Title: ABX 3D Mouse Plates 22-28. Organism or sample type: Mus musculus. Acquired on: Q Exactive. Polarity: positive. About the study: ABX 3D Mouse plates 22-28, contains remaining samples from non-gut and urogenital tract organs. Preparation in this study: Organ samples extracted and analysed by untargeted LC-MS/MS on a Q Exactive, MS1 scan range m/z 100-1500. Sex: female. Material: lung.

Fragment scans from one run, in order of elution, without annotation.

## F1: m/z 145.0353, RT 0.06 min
78.9973;294, 84.9599;1195, 97.0076;365,
102.9705;212, 104.0089;351, 121.9662;1099,
122.0193;9999, 126.9557;301

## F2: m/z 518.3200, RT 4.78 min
60.0810;509, 86.0965;2042, 104.1071;9999,
184.0731;8388

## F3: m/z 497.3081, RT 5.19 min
129.8936;485, 272.9853;745, 322.3904;605,
326.3749;594, 353.2295;1949, 409.2585;834,
428.8445;625, 497.3094;9999

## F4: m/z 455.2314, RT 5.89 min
71.0495;284, 85.0071;220, 98.9839;239,
155.0100;550, 247.8158;294, 282.2790;992,
317.1780;4768, 318.1819;412, 335.1891;9999,
336.1922;1391, 353.1997;1463, 358.2053;232,
393.2402;395, 409.2264;937

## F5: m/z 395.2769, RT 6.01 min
63.0543;169, 68.9236;154, 85.8944;156,
101.8774;158, 258.2484;201, 395.2759;9999

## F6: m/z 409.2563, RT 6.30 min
293.2107;1598, 311.7931;535, 335.2667;478,
350.0166;499, 409.2559;9999

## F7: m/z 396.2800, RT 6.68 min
119.0854;784, 254.0762;779, 293.8209;793,
396.2784;9999

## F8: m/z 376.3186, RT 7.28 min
84.9600;165, 129.0492;157, 234.7814;156,
257.9814;159, 376.3189;9999

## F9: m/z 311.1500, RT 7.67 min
116.9845;594, 131.0001;3454, 140.9844;727,
143.0001;2210, 145.0158;929, 153.0206;913,
156.9793;395, 157.0159;1727, 167.0364;1028,
170.9951;1947, 171.0311;826, 174.9900;4912,
181.0523;1221, 185.0108;5126, 185.0469;619,
189.0056;9999, 190.0088;463, 195.0681;954,
199.0263;2320, 203.0212;4355, 205.0526;410,
207.0671;529, 209.0839;1169, 212.0216;395,
213.0416;789, 217.0368;785, 225.0424;392,
309.1367;1174

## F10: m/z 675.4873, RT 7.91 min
176.9866;525, 184.0728;497, 289.1785;662,
319.1948;9999, 320.1994;846, 321.2102;4697,
332.3529;545, 337.2054;7592, 339.2210;5893

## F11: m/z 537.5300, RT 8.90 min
60.8897;394, 131.0734;456, 142.1220;435,
144.1898;426, 184.8499;495, 250.8534;511,
281.2945;2737, 282.2780;9999, 283.2830;743,
299.3054;2766

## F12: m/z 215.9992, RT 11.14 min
87.9771;9999, 173.9887;4585, 206.1453;588

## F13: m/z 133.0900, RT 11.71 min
64.9276;4353, 71.0905;276, 89.0020;9999,
89.0597;7299, 90.0008;1803, 98.0071;3364,
99.0060;408, 105.9539;554, 110.0602;467,
117.9597;2213, 118.9672;716, 123.9644;4523

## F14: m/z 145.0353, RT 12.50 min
55.9349;449, 62.9296;1092, 84.9599;1100,
90.9479;403, 97.0076;544, 103.9557;943,
104.0087;568, 118.9675;771, 121.9663;6869,
122.0194;9999, 126.9556;976
